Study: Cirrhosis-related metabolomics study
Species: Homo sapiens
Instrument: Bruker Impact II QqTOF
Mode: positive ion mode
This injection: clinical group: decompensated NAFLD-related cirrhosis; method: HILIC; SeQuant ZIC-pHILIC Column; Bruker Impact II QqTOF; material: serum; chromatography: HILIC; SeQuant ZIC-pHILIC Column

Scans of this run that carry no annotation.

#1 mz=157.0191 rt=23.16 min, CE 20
98.976 [100]

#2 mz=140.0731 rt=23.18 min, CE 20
83.021 [100]

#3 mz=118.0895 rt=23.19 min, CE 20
118.087 [100]

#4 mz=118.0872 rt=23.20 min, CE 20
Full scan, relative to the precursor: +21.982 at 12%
118.087 [100]

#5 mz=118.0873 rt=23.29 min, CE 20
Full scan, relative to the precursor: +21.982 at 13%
118.087 [100]

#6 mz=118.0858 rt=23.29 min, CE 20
118.086 [100]

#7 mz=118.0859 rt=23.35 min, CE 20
118.087 [100]

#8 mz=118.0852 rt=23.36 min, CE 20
118.087 [100]

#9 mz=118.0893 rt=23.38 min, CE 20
118.087 [100]

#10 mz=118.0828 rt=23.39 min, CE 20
118.086 [100]

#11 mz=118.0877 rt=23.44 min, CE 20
118.088 [100]

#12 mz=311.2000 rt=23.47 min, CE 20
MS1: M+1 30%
311.201 [100]

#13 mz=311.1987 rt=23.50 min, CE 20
311.201 [100]

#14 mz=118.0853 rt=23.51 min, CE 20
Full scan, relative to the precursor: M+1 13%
118.087 [100] 72.081 [49]

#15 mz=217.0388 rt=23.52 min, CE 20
98.975 [100]

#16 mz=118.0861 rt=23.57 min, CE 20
118.088 [100]

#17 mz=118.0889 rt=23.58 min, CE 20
118.087 [100]

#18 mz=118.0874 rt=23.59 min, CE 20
118.088 [100]

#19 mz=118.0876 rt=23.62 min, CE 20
118.087 [100]

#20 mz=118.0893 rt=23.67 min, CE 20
118.086 [100]

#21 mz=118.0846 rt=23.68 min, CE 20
118.087 [100]

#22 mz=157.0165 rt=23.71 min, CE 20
98.975 [100]

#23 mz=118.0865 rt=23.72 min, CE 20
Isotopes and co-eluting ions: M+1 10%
118.087 [100]

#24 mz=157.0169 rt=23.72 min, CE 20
98.975 [100]

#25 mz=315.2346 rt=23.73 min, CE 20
315.232 [100]

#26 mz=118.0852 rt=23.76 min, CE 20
118.087 [100]

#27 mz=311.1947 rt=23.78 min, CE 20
311.199 [100]

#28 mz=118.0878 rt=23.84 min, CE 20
118.087 [100]

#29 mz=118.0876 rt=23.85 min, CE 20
118.087 [100]

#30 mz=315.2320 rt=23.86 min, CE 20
315.234 [100]

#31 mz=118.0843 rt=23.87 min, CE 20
118.087 [100]

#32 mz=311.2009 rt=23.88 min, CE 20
311.198 [100]

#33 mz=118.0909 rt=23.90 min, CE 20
118.087 [100]

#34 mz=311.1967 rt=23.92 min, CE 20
311.201 [100]

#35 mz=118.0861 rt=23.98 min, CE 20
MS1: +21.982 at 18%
118.088 [100]

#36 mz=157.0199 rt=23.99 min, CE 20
98.975 [100]

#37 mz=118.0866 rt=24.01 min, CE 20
118.087 [100]

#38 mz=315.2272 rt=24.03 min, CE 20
315.232 [100]

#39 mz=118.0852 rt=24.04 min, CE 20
118.087 [100]

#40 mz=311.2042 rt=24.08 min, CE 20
311.201 [100]

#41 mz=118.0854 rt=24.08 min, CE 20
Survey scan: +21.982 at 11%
118.087 [100]

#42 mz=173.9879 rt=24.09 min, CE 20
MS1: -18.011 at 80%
118.087 [100]

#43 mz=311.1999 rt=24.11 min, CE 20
311.201 [100]

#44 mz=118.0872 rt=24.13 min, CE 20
118.087 [100]

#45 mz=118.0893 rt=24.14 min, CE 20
118.087 [100]

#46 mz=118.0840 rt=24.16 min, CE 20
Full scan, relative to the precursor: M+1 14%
118.087 [100]

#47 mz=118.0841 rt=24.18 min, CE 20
118.088 [100]

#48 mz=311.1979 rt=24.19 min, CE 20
311.200 [100] 223.110 [95]

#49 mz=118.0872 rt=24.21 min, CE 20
118.087 [100]

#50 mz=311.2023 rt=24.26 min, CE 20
311.202 [100]

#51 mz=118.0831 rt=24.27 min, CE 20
118.086 [100]
